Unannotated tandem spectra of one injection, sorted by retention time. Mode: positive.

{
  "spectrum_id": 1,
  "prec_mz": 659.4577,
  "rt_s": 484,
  "data": [[119.0549, 49], [122.1015, 49], [126.0410, 43], [145.9637, 41], [154.8775, 50], [172.1187, 42], [183.1231, 58], [200.1013, 43], [223.1384, 80], [224.1429, 43], [237.2740, 44], [239.0586, 51], [241.2702, 41], [245.0192, 44], [269.1474, 48], [270.1415, 42], [283.2679, 42], [333.1483, 56], [375.1975, 44], [376.7991, 44], [417.2710, 57], [465.3347, 45], [501.3219, 49], [510.2517, 43], [544.9510, 50], [580.2780, 52], [599.4451, 55], [659.4505, 100]]
}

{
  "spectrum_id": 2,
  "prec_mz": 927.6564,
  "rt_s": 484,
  "data": [[202.0543, 5], [220.9777, 5], [259.9224, 5], [280.8311, 5], [284.8143, 6], [289.1841, 5], [306.0623, 7], [334.1299, 8], [343.1286, 6], [345.9030, 7], [358.0230, 7], [362.2420, 5], [364.2715, 6], [369.2122, 6], [409.1495, 6], [413.2630, 13], [414.2761, 5], [463.9826, 6], [475.3481, 7], [525.2097, 5], [537.3938, 100], [538.4004, 34], [539.3819, 11], [750.9904, 7], [795.5389, 6], [923.0473, 6], [925.5714, 6], [925.6402, 6]]
}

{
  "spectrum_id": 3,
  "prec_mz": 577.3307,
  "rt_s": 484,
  "data": [[110.9141, 12], [117.0504, 14], [132.9852, 12], [153.9428, 13], [158.9640, 13], [162.9816, 12], [168.9358, 26], [170.9354, 20], [177.1053, 13], [178.9350, 15], [186.9520, 22], [193.0915, 15], [240.9600, 80], [241.9608, 16], [242.9584, 26], [284.8044, 14], [300.3166, 13], [405.2500, 12], [409.0733, 15], [409.1487, 100], [409.1776, 35], [534.3492, 13], [540.8746, 23], [574.3385, 13], [574.3862, 12], [574.4383, 14], [575.4183, 22], [575.4872, 16]]
}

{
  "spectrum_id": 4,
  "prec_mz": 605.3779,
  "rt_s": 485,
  "data": [[129.9879, 8], [136.1087, 9], [180.9481, 7], [181.0846, 9], [226.9558, 9], [282.2741, 7], [283.2849, 7], [284.1733, 13], [301.1381, 7], [354.8594, 7], [380.6611, 7], [401.0180, 8], [413.2665, 9], [432.7876, 8], [437.4958, 8], [462.3852, 7], [502.3569, 8], [503.3520, 7], [533.8386, 9], [535.4724, 7], [537.3979, 100], [538.4000, 29], [539.3925, 9], [554.8595, 9], [567.3150, 7], [572.9751, 8], [603.4208, 10], [603.5586, 12]]
}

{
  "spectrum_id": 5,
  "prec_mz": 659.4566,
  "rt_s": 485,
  "data": [[124.0957, 49], [132.9875, 49], [166.0885, 60], [173.9384, 54], [181.9588, 49], [186.8888, 60], [194.0829, 63], [198.1831, 69], [206.1290, 48], [215.9475, 52], [224.1788, 47], [256.1372, 48], [269.1575, 57], [291.1202, 47], [292.1505, 52], [307.2113, 54], [314.1306, 52], [401.2133, 52], [445.5295, 47], [446.2019, 74], [537.3790, 47], [547.3243, 51], [599.4193, 100], [637.7085, 48], [656.5325, 58], [657.4243, 48], [657.4415, 59], [659.4470, 81]]
}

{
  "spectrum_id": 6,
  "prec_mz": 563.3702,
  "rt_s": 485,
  "data": [[127.0419, 34], [131.9406, 36], [155.0709, 33], [156.1410, 35], [158.9643, 33], [173.0733, 43], [202.9041, 40], [226.9550, 47], [231.1277, 40], [237.1332, 41], [269.8213, 31], [282.2695, 49], [298.3332, 35], [320.8687, 38], [339.1477, 39], [344.3577, 44], [371.1568, 33], [424.9686, 40], [449.2847, 43], [495.2711, 33], [523.3006, 43], [532.3622, 31], [532.8406, 41], [532.8553, 35], [532.8651, 44], [560.3903, 56], [561.3104, 36], [561.4020, 100]]
}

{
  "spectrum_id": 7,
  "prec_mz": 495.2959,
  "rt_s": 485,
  "data": [[108.0920, 6], [137.1021, 4], [166.0270, 4], [184.8104, 5], [226.9543, 5], [234.0325, 5], [274.8036, 5], [284.8078, 4], [285.0866, 4], [299.8201, 5], [336.7840, 4], [346.7922, 5], [358.1400, 5], [363.8008, 4], [368.6534, 6], [375.9885, 4], [378.2844, 4], [381.0612, 5], [393.3038, 4], [407.8786, 6], [426.7964, 5], [472.4585, 5], [472.8133, 6], [484.8203, 4], [492.8512, 4], [493.2402, 4], [493.3108, 5], [495.3022, 100]]
}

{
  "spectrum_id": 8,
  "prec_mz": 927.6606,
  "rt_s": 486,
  "data": [[301.1452, 3], [413.2669, 7], [537.3963, 100], [538.3966, 26], [539.3950, 13], [540.3925, 2]]
}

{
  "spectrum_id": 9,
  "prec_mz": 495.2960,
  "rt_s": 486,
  "data": [[106.0859, 4], [108.0796, 9], [109.0730, 4], [138.1550, 5], [163.8159, 4], [179.8812, 5], [223.0031, 6], [234.9344, 6], [252.1455, 5], [273.7388, 4], [292.1771, 5], [302.1645, 4], [305.8116, 4], [307.8512, 5], [318.7933, 5], [337.8072, 4], [354.0984, 4], [380.3541, 4], [381.7878, 4], [409.0086, 4], [422.8620, 4], [426.9400, 4], [485.5872, 4], [492.2854, 5], [493.2397, 4], [493.3115, 12], [493.3434, 4], [495.2981, 100]]
}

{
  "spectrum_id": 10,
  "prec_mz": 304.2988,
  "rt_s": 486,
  "data": [[102.0747, 5], [108.0837, 46], [108.1271, 14], [113.0624, 48], [183.8537, 25], [200.1041, 23], [212.2357, 53], [213.0789, 29], [213.2486, 100], [214.2426, 12], [249.1520, 29], [265.1791, 44], [287.1367, 49]]
}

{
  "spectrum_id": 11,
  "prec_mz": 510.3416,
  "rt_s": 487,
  "data": [[107.0737, 31], [122.0961, 38], [123.0998, 33], [155.1823, 44], [158.9965, 35], [171.0941, 37], [173.8044, 29], [184.8969, 29], [258.1190, 53], [318.8025, 50], [371.1719, 38], [377.1894, 46], [413.2683, 46], [442.2834, 40], [457.3017, 27], [471.1007, 28], [507.2831, 32], [507.3515, 38], [508.3203, 29], [508.5537, 37], [510.3441, 100]]
}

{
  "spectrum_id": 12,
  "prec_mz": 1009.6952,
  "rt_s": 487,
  "data": [[175.9654, 10], [183.9832, 8], [184.8833, 9], [226.9528, 25], [244.1539, 9], [245.0753, 10], [264.9361, 10], [265.9543, 10], [265.9770, 9], [298.2882, 10], [362.9260, 9], [370.1985, 8], [395.1445, 10], [423.1649, 9], [439.8090, 10], [464.2227, 10], [494.0534, 9], [495.1555, 8], [495.3026, 56], [496.3009, 13], [496.3271, 11], [520.9489, 12], [537.3958, 100], [538.4041, 42], [539.4067, 8], [601.7894, 8], [732.4203, 10], [1007.6785, 9]]
}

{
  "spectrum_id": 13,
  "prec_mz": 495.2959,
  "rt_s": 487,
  "data": [[108.0775, 60], [158.9603, 55], [172.1161, 49], [185.8914, 43], [188.0769, 55], [189.0225, 51], [218.0524, 53], [223.0952, 49], [232.7947, 49], [241.2083, 56], [242.2883, 45], [246.0639, 58], [252.8729, 42], [266.8834, 47], [294.0136, 39], [301.1378, 42], [315.3484, 49], [318.7826, 44], [319.7997, 39], [323.1649, 43], [363.2502, 47], [363.7815, 44], [378.2957, 51], [397.4068, 39], [413.2580, 43], [456.3274, 38], [489.4939, 47], [493.3096, 100]]
}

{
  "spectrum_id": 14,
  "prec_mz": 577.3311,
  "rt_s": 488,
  "data": [[150.9348, 17], [166.0884, 23], [168.9366, 21], [170.9411, 17], [196.9466, 17], [203.1279, 19], [211.0586, 23], [211.0962, 28], [222.9488, 29], [224.9511, 17], [240.9581, 100], [241.9755, 23], [242.9578, 35], [243.9673, 18], [247.9032, 19], [248.1414, 16], [249.1363, 16], [281.2982, 20], [289.1401, 19], [330.2013, 18], [371.1718, 17], [409.1448, 26], [411.1508, 45], [573.8849, 20], [574.4000, 43], [575.3912, 59], [575.4053, 45], [575.4171, 21]]
}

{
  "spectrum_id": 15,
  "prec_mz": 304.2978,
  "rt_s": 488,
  "data": [[123.0557, 28], [212.2378, 100], [213.2328, 26], [226.7997, 3], [254.0548, 25], [257.2850, 7], [258.1253, 20], [262.1347, 7], [263.1475, 20], [272.1440, 20], [289.1739, 22], [302.1610, 22]]
}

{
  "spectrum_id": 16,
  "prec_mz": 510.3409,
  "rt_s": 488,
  "data": [[122.0990, 80], [158.9557, 100], [172.8637, 76], [175.1768, 71], [176.9992, 82], [184.8914, 90], [189.0143, 82], [200.8706, 90], [207.0156, 65], [254.2865, 67], [283.2679, 65], [318.7968, 59], [324.1891, 61], [333.1882, 67], [334.8178, 73], [343.2207, 90], [356.0786, 73], [360.2294, 80], [372.1733, 88], [373.1761, 80], [421.2386, 73], [439.2163, 96], [443.2005, 80], [463.1726, 76], [471.1179, 63], [479.2571, 92], [491.3098, 71], [508.3023, 59]]
}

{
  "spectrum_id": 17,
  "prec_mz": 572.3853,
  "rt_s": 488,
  "data": [[107.9595, 22], [119.0448, 31], [122.0707, 23], [131.0868, 23], [172.1161, 26], [175.1078, 23], [190.1461, 27], [199.1423, 28], [202.1211, 67], [219.1114, 24], [248.1312, 91], [266.1396, 77], [285.7723, 23], [288.1342, 36], [311.2970, 24], [317.0685, 24], [317.1678, 24], [331.2039, 26], [348.1400, 30], [400.2455, 100], [401.2583, 27], [402.2861, 28], [414.2701, 23], [458.3492, 31], [460.2653, 65], [461.2813, 35], [512.3666, 85], [570.3715, 34]]
}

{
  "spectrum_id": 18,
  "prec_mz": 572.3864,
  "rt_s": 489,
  "data": [[112.9144, 8], [122.0620, 8], [133.0884, 8], [175.1111, 17], [184.1210, 8], [202.0969, 8], [202.1234, 48], [216.0878, 8], [235.2123, 9], [240.9526, 9], [248.1309, 40], [249.1304, 13], [266.1407, 12], [267.1453, 8], [288.1225, 23], [311.2990, 8], [317.1753, 10], [330.1328, 8], [348.1387, 14], [371.1634, 9], [394.9588, 8], [400.2466, 33], [401.2521, 15], [460.2685, 31], [461.2691, 20], [512.3740, 26], [513.3724, 11], [572.3925, 100]]
}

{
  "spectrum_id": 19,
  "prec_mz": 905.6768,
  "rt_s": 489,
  "data": [[123.0469, 7], [157.9368, 5], [208.9532, 4], [217.9761, 5], [223.0954, 5], [226.9492, 10], [238.9572, 5], [272.8538, 4], [283.2547, 5], [343.3685, 5], [356.7815, 4], [373.4109, 5], [376.3435, 5], [391.2791, 7], [393.2672, 5], [400.9900, 6], [427.1582, 5], [517.0000, 5], [537.0947, 5], [537.1395, 6], [537.3265, 5], [537.3962, 100], [537.4788, 8], [538.3984, 40], [539.3856, 22], [540.4056, 9], [679.3393, 5], [870.6316, 4]]
}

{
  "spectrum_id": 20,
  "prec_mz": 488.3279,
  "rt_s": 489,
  "data": [[146.9707, 33], [167.0698, 100], [185.9241, 38], [190.0886, 31], [210.9605, 40], [238.0351, 33], [240.2265, 40], [255.1030, 60], [262.8604, 48], [279.1509, 48], [284.8178, 44], [347.1703, 48], [357.0522, 30], [374.2223, 34], [374.2431, 38], [383.3685, 33], [385.2219, 50], [388.2631, 54], [391.2749, 56], [408.7794, 47], [427.4956, 54], [446.2767, 31], [484.7545, 36], [485.3287, 31], [485.3725, 39], [486.3575, 38], [486.3900, 48], [488.3316, 42]]
}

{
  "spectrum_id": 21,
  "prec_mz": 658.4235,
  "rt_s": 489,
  "data": [[145.0635, 34], [157.0874, 33], [158.9628, 33], [176.1477, 33], [222.9319, 41], [226.9518, 32], [228.1397, 35], [229.1499, 34], [247.1479, 38], [251.1259, 33], [265.1371, 38], [274.1501, 50], [283.8982, 36], [291.8303, 32], [301.7185, 35], [330.0569, 52], [335.1094, 34], [404.1768, 37], [428.2790, 32], [486.2976, 36], [595.4397, 38], [598.3987, 48], [599.4118, 40], [621.4236, 43], [627.8853, 41], [655.4516, 34], [656.4034, 36], [658.4236, 100]]
}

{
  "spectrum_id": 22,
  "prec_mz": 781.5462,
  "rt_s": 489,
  "data": [[118.9768, 39], [135.0034, 30], [186.8915, 42], [214.9629, 51], [226.9558, 42], [301.1317, 34], [301.1656, 35], [302.1432, 33], [352.8076, 29], [369.2879, 28], [391.2807, 100], [392.2914, 58], [393.2933, 31], [409.7578, 39], [413.2688, 93], [414.2780, 43], [415.1824, 29], [415.2717, 30], [465.3000, 34], [511.9664, 41], [535.8500, 33], [564.2235, 38], [646.0588, 42], [748.5165, 30], [767.2442, 32], [779.2318, 32], [779.5378, 55], [781.5392, 80]]
}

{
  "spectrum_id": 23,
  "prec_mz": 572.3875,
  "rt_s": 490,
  "data": [[104.8901, 6], [119.0479, 11], [143.0259, 8], [158.1095, 7], [174.0934, 7], [174.1335, 7], [175.1132, 9], [192.0972, 7], [197.1254, 7], [202.1226, 10], [203.1348, 6], [219.1208, 7], [220.1385, 9], [221.1190, 9], [248.1315, 21], [249.1331, 10], [251.1828, 7], [266.1414, 13], [288.1249, 13], [297.0112, 6], [305.1718, 7], [400.2499, 34], [460.2667, 32], [461.2615, 11], [512.3731, 19], [513.3762, 9], [570.3129, 9], [572.3925, 100]]
}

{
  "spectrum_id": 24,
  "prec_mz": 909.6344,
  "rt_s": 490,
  "data": [[147.0649, 13], [163.1061, 10], [165.7989, 9], [184.8862, 10], [216.9138, 11], [226.9559, 18], [243.9458, 9], [257.0108, 12], [283.2656, 14], [284.2673, 12], [330.8820, 10], [340.9719, 11], [369.2039, 10], [370.9921, 9], [430.1253, 11], [537.3950, 26], [538.3930, 17], [540.3825, 10], [561.3907, 9], [571.0284, 10], [572.3894, 12], [575.0973, 10], [590.1628, 12], [616.7787, 10], [622.4861, 11], [633.3835, 12], [907.0995, 11], [909.6392, 100]]
}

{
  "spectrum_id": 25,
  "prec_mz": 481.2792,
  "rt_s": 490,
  "data": [[149.0917, 67], [154.0589, 60], [184.2022, 47], [184.8862, 28], [189.0268, 80], [193.0500, 59], [211.2353, 28], [222.1148, 100], [229.1591, 55], [237.1087, 44], [242.9241, 42], [267.2838, 49], [278.1927, 86], [281.0650, 37], [297.7903, 63], [311.1323, 37], [327.1959, 42], [343.1290, 31], [358.2531, 36], [367.4507, 15], [391.4149, 28], [398.7177, 15], [413.2747, 44], [427.2942, 40], [472.3289, 76], [478.3214, 59], [479.2925, 22]]
}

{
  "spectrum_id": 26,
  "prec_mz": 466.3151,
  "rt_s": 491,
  "data": [[102.0598, 57], [148.0416, 98], [148.1118, 47], [158.9640, 70], [159.0042, 60], [170.0259, 68], [176.1029, 53], [184.8936, 98], [185.0080, 45], [197.9758, 87], [215.0301, 96], [215.9885, 74], [219.9879, 74], [220.9779, 68], [221.0134, 68], [252.8795, 79], [264.9299, 100], [269.1189, 66], [317.8136, 92], [368.3440, 57], [393.1494, 83], [423.3168, 51], [427.3806, 60], [450.2007, 55], [451.4812, 81], [463.2974, 62], [464.4419, 68], [466.3139, 83]]
}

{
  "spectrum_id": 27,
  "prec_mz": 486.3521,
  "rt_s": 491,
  "data": [[119.1592, 9], [129.9897, 10], [147.0044, 8], [148.1045, 10], [152.1477, 9], [156.9976, 9], [217.1248, 9], [252.9205, 11], [262.1028, 18], [263.1025, 11], [270.1417, 10], [284.8211, 11], [321.1075, 10], [325.0320, 12], [327.8513, 14], [336.8094, 9], [347.7082, 8], [352.8300, 13], [374.2295, 74], [375.2357, 17], [401.1175, 10], [401.2849, 9], [449.1791, 9], [459.2661, 10], [482.2801, 8], [483.3707, 16], [484.2287, 10], [486.3553, 100]]
}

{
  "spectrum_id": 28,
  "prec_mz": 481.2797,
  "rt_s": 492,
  "data": [[107.9720, 24], [134.1029, 22], [148.1156, 30], [149.0191, 22], [166.1295, 32], [169.9921, 25], [176.1054, 27], [184.8839, 16], [194.1161, 25], [224.9841, 41], [242.8619, 28], [244.0918, 20], [247.0360, 13], [255.2905, 12], [262.1703, 15], [287.1436, 22], [316.3815, 25], [329.2366, 19], [354.1734, 22], [355.1442, 8], [374.2229, 15], [413.2623, 18], [440.5148, 19], [441.3172, 13], [456.8508, 22], [476.9248, 21], [481.2813, 100]]
}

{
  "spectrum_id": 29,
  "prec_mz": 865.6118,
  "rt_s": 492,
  "data": [[158.9676, 7], [197.9253, 9], [200.9582, 7], [226.9515, 6], [265.9576, 7], [283.0872, 6], [296.0959, 6], [297.9791, 6], [304.8692, 6], [320.8757, 6], [345.7847, 8], [357.2365, 8], [363.1898, 6], [398.1652, 7], [401.2331, 6], [413.2461, 8], [415.2797, 7], [430.0673, 6], [440.2475, 10], [454.2043, 7], [492.3607, 6], [547.8445, 6], [658.4001, 6], [769.5889, 8], [816.2693, 7], [822.5363, 6], [849.9954, 6], [865.6191, 100]]
}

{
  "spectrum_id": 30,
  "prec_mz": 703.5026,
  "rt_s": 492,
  "data": [[154.0884, 23], [158.9628, 24], [184.8915, 28], [202.1166, 21], [226.9506, 49], [234.8857, 21], [284.9152, 22], [295.9760, 21], [301.2070, 23], [349.1199, 24], [350.8513, 22], [395.2040, 22], [417.2126, 24], [431.8481, 22], [456.1491, 22], [467.8148, 29], [545.3457, 21], [562.5558, 21], [565.2545, 22], [591.3801, 28], [617.4161, 22], [620.4167, 22], [629.9666, 21], [700.4586, 24], [701.4565, 23], [701.5546, 22], [701.8973, 28], [703.5059, 100]]
}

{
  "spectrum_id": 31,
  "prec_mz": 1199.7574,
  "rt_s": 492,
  "data": [[129.9886, 15], [163.1136, 18], [173.0811, 20], [202.9636, 20], [226.9518, 25], [275.7149, 23], [329.1102, 16], [329.2459, 18], [352.1723, 16], [353.0357, 17], [357.1387, 15], [404.1527, 14], [418.9381, 16], [429.2957, 16], [437.1876, 16], [533.0754, 17], [544.1890, 20], [676.3648, 16], [681.4470, 17], [733.4228, 15], [740.8745, 15], [840.1075, 16], [899.6096, 14], [900.5911, 15], [906.9671, 15], [917.7220, 15], [1197.3893, 17], [1199.7682, 100]]
}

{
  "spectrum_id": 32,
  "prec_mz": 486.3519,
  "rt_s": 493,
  "data": [[127.0328, 21], [135.0056, 15], [145.0706, 27], [200.8650, 16], [203.1053, 17], [209.1805, 24], [224.9750, 25], [229.1287, 29], [244.0823, 19], [260.1824, 23], [262.1053, 54], [263.1056, 16], [289.1029, 16], [303.1409, 15], [312.8053, 16], [320.7900, 18], [321.1502, 15], [350.2549, 15], [351.2092, 23], [365.0544, 18], [374.2265, 82], [375.2362, 45], [440.3272, 20], [442.3336, 15], [455.1293, 17], [459.3597, 26], [483.3573, 25], [486.3532, 100]]
}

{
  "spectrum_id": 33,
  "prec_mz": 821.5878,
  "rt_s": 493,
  "data": [[129.9862, 4], [148.1117, 5], [158.9575, 4], [184.8887, 5], [216.9282, 4], [225.1631, 6], [226.9504, 4], [242.9270, 5], [255.2268, 4], [256.8606, 5], [259.9224, 5], [300.7752, 4], [302.1368, 5], [323.1078, 4], [360.3239, 5], [379.9311, 4], [441.1665, 5], [447.3290, 5], [453.8140, 4], [481.0802, 4], [583.4076, 6], [622.3315, 4], [635.4131, 4], [638.5878, 5], [639.4180, 5], [706.0636, 4], [802.3967, 5], [821.5941, 100]]
}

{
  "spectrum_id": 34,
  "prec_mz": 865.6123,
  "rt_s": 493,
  "data": [[162.9382, 12], [216.9192, 11], [232.8888, 15], [255.9714, 16], [261.9865, 12], [265.9738, 15], [267.9738, 16], [293.6861, 15], [297.1000, 13], [329.1461, 13], [371.8202, 11], [388.8474, 20], [389.2479, 16], [396.2491, 13], [482.2246, 13], [506.6793, 17], [521.7396, 15], [542.9127, 14], [579.0699, 12], [647.4351, 17], [731.5317, 11], [796.9766, 14], [804.5349, 12], [852.9162, 12], [862.8613, 15], [863.4402, 12], [863.5806, 13], [865.6208, 100]]
}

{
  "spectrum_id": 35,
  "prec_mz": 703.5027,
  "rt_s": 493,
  "data": [[148.0584, 16], [169.0853, 14], [226.9467, 23], [228.9600, 19], [247.9032, 17], [259.0824, 17], [294.2253, 17], [296.9045, 19], [327.0803, 14], [337.1125, 14], [338.2646, 14], [355.0916, 17], [362.9431, 14], [371.1773, 17], [420.3445, 15], [456.1532, 16], [465.0979, 16], [479.2496, 15], [505.2690, 14], [523.8375, 15], [537.4034, 19], [591.3808, 21], [617.4406, 17], [634.9266, 14], [660.9915, 18], [697.1331, 15], [701.5394, 24], [703.5108, 100]]
}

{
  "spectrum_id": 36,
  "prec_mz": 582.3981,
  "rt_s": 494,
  "data": [[158.9664, 7], [175.9536, 8], [184.8891, 7], [220.8978, 6], [242.9673, 9], [243.1380, 6], [250.1835, 7], [252.8698, 6], [282.2815, 12], [297.2819, 5], [299.2997, 6], [306.9020, 6], [312.8581, 5], [320.8467, 7], [331.2148, 7], [363.2920, 9], [395.1841, 8], [412.1381, 7], [464.2956, 7], [519.4055, 6], [519.8365, 8], [542.5742, 10], [579.3812, 5], [579.6495, 6], [580.3926, 6], [580.4365, 8], [580.4788, 7], [582.4006, 100]]
}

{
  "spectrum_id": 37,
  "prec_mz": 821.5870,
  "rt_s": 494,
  "data": [[122.0908, 12], [127.1564, 13], [129.9955, 17], [223.1284, 12], [226.9554, 19], [233.0716, 10], [244.0393, 14], [329.2334, 11], [399.9351, 9], [415.2681, 12], [429.2345, 9], [429.2799, 10], [431.1724, 9], [442.1168, 11], [523.8340, 11], [547.1840, 9], [591.0775, 11], [657.4464, 15], [685.7880, 13], [703.5181, 10], [708.5262, 11], [743.4294, 10], [769.3968, 11], [802.0938, 10], [803.2667, 12], [817.1407, 11], [819.5859, 20], [821.5974, 100]]
}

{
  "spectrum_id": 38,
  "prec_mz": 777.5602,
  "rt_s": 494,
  "data": [[129.9852, 6], [133.0886, 8], [144.0777, 8], [158.9692, 6], [184.8972, 7], [198.8760, 9], [216.9257, 6], [232.9774, 8], [233.1567, 6], [266.1670, 6], [301.9022, 8], [335.0188, 7], [372.1702, 7], [380.4091, 7], [391.3168, 9], [408.7719, 7], [485.3074, 7], [526.1917, 7], [580.4368, 7], [605.3110, 9], [614.2806, 7], [657.4617, 7], [716.6605, 7], [730.3708, 9], [755.6405, 6], [774.5396, 7], [775.6146, 9], [777.5679, 100]]
}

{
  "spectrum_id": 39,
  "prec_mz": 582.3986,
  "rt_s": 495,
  "data": [[98.0543, 9], [158.9692, 8], [171.0605, 7], [182.9672, 10], [184.8835, 8], [215.0916, 9], [233.0746, 9], [234.1210, 7], [241.1933, 8], [242.9552, 8], [247.1772, 6], [252.8829, 10], [255.2273, 8], [283.0608, 8], [283.2661, 9], [325.2657, 8], [356.1469, 7], [373.1615, 7], [385.2184, 6], [392.7710, 8], [479.2232, 8], [510.5809, 8], [525.3520, 9], [574.3200, 9], [575.4176, 7], [579.4957, 6], [580.5042, 7], [582.4047, 100]]
}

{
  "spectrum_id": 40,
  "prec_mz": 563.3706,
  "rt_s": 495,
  "data": [[95.0252, 17], [129.9819, 28], [158.1271, 22], [158.9616, 23], [161.0917, 25], [175.0297, 25], [213.0096, 24], [226.9560, 54], [237.1180, 30], [240.0911, 23], [258.1259, 28], [270.8229, 19], [281.3020, 19], [282.2825, 44], [289.9094, 23], [400.8271, 22], [403.9293, 28], [460.7095, 31], [471.3392, 20], [496.3441, 20], [533.3657, 24], [560.3557, 24], [560.4155, 23], [561.3110, 26], [561.3829, 63], [561.5091, 26], [561.6931, 23], [563.3708, 100]]
}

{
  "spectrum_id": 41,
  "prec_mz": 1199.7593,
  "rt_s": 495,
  "data": [[129.9885, 19], [175.0376, 20], [187.1395, 17], [196.1487, 21], [216.9316, 17], [226.9484, 53], [311.1361, 19], [320.8619, 15], [379.9124, 15], [454.1838, 15], [524.8458, 15], [565.1181, 17], [703.4442, 17], [719.8395, 17], [753.5301, 19], [771.5071, 17], [809.1496, 16], [864.8285, 15], [865.7301, 15], [866.7084, 25], [881.2238, 16], [921.5912, 15], [928.0444, 16], [1000.5159, 21], [1175.5016, 19], [1193.0562, 18], [1196.8470, 17], [1199.7743, 100]]
}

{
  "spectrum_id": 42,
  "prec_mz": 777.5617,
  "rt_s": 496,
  "data": [[117.0915, 7], [128.9561, 6], [129.9933, 5], [188.2166, 6], [189.8694, 5], [216.9223, 6], [245.9366, 8], [252.8862, 6], [254.1919, 6], [265.9659, 6], [267.0661, 5], [295.1211, 6], [329.2372, 9], [398.8970, 5], [435.2554, 6], [507.2944, 7], [534.2810, 5], [551.2609, 6], [595.2610, 6], [612.8708, 5], [642.5336, 6], [643.0886, 5], [646.3735, 6], [707.1498, 5], [773.5321, 6], [774.8889, 6], [775.4979, 6], [777.5707, 100]]
}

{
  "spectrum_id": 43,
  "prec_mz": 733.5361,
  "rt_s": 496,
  "data": [[120.9871, 11], [131.0940, 5], [134.0917, 6], [147.0819, 5], [148.9416, 5], [149.0145, 5], [158.9624, 10], [183.0652, 6], [199.2299, 5], [205.1133, 5], [226.9578, 5], [255.2401, 5], [287.1879, 6], [293.1720, 5], [295.9492, 5], [329.2336, 5], [388.1932, 5], [538.6050, 5], [540.6486, 6], [561.4481, 5], [588.0621, 5], [648.4347, 5], [696.2731, 5], [698.4648, 5], [706.6683, 5], [711.1727, 5], [731.9641, 5], [733.5442, 100]]
}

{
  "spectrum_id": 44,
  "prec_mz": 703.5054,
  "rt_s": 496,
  "data": [[132.9851, 20], [158.9674, 38], [163.1241, 24], [167.1035, 23], [213.2043, 20], [226.9546, 100], [243.9368, 22], [244.0580, 25], [263.1579, 21], [346.3074, 20], [356.0682, 19], [385.4218, 21], [430.1795, 17], [460.3381, 18], [461.2738, 18], [462.3303, 18], [463.1994, 18], [490.8435, 23], [503.4108, 23], [508.0433, 19], [533.0764, 20], [536.7359, 19], [591.3835, 39], [592.3871, 38], [659.2953, 23], [701.3873, 21], [701.9303, 19], [703.5118, 90]]
}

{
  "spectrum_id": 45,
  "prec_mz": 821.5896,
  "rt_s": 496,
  "data": [[135.0105, 20], [175.9519, 22], [226.9556, 32], [235.7563, 28], [247.1867, 19], [255.2242, 17], [257.1005, 23], [307.8379, 18], [372.1742, 22], [403.1458, 19], [410.2300, 20], [412.2037, 18], [449.2263, 19], [482.7591, 18], [483.3497, 18], [555.8781, 19], [560.7927, 23], [667.3072, 21], [689.3893, 20], [710.5146, 19], [734.5673, 19], [760.8802, 22], [787.0531, 18], [817.5739, 26], [817.6247, 18], [818.5696, 31], [820.0737, 23], [821.5983, 100]]
}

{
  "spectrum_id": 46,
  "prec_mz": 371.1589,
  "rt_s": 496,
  "data": [[134.9943, 38], [139.0104, 48], [141.9949, 28], [251.0002, 35], [283.2654, 70], [298.1068, 8], [299.1386, 30], [301.1903, 21], [310.3257, 9], [315.1973, 23], [356.1283, 40], [362.8984, 20], [364.9412, 9], [366.7609, 17], [367.1230, 30], [368.4293, 100], [368.9329, 20], [369.0744, 12], [369.3153, 27], [369.4227, 26]]
}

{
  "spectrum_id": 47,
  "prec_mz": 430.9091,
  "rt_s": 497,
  "data": [[107.0827, 38], [129.9911, 100], [136.1159, 41], [158.9601, 74], [161.0943, 54], [172.1191, 51], [226.9592, 37], [227.1271, 38], [229.1353, 39], [231.0705, 45], [241.1409, 29], [311.2928, 74], [312.3094, 76], [361.2169, 52], [365.0933, 29], [371.1497, 57], [389.1703, 40], [392.4084, 25], [401.2897, 39], [414.6703, 5], [429.3219, 90]]
}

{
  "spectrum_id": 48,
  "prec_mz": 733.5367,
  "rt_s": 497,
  "data": [[117.0912, 4], [129.9885, 6], [158.9669, 8], [159.9743, 4], [162.9459, 4], [166.9694, 4], [171.0160, 5], [226.9552, 4], [239.0956, 4], [282.8326, 4], [294.1298, 6], [393.2968, 4], [399.2023, 4], [401.2689, 5], [428.1253, 4], [433.1642, 4], [453.4241, 4], [479.9677, 4], [490.0844, 4], [573.9805, 4], [579.5682, 5], [649.5589, 5], [650.9039, 4], [706.9789, 5], [730.4852, 4], [730.5883, 4], [731.5425, 6], [733.5443, 100]]
}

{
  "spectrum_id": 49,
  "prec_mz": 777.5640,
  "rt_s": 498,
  "data": [[129.9885, 25], [172.0169, 24], [226.9407, 26], [235.0992, 37], [265.0754, 31], [271.9208, 28], [284.8748, 28], [294.1571, 24], [298.3502, 39], [315.1648, 33], [346.7957, 25], [352.8897, 25], [358.8634, 32], [371.1566, 24], [395.1564, 31], [412.2351, 24], [417.3344, 27], [441.3012, 27], [477.1942, 27], [482.2859, 28], [572.5508, 30], [625.8121, 28], [664.4332, 25], [708.5038, 24], [774.5096, 24], [774.5494, 54], [775.5430, 28], [777.5660, 100]]
}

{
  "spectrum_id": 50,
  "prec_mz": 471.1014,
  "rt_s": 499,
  "data": [[101.0928, 8], [107.9802, 15], [116.0527, 55], [128.1505, 19], [128.9377, 19], [129.1480, 17], [129.9839, 15], [137.0646, 18], [137.1047, 15], [157.0150, 16], [172.1161, 100], [173.1165, 9], [184.8914, 10], [192.9088, 12], [197.9784, 10], [208.0798, 18], [211.1107, 9], [242.9610, 20], [261.1335, 12], [286.0415, 28], [302.2301, 12], [360.2559, 12], [425.3334, 15], [428.2775, 12], [437.2039, 13], [469.3052, 16], [469.3698, 19], [469.4216, 11]]
}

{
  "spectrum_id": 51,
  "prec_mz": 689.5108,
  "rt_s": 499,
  "data": [[133.0837, 4], [137.1063, 3], [183.9994, 3], [184.8914, 5], [197.9728, 4], [226.0779, 5], [265.9672, 4], [349.2201, 3], [360.3241, 4], [393.1213, 4], [403.2247, 3], [419.1823, 5], [455.1292, 5], [469.0551, 4], [531.9584, 4], [532.1563, 5], [532.7074, 4], [612.4949, 4], [622.4108, 4], [641.5889, 4], [659.4879, 4], [663.4498, 3], [686.2244, 3], [686.4431, 4], [686.9548, 7], [687.4485, 6], [687.6955, 3], [689.5168, 100]]
}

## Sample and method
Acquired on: maXis
Method: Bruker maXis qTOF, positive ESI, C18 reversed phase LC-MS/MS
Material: natural product library compound MLS001157935
Run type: standard
Dataset: NIH Natural Products Library
MassIVE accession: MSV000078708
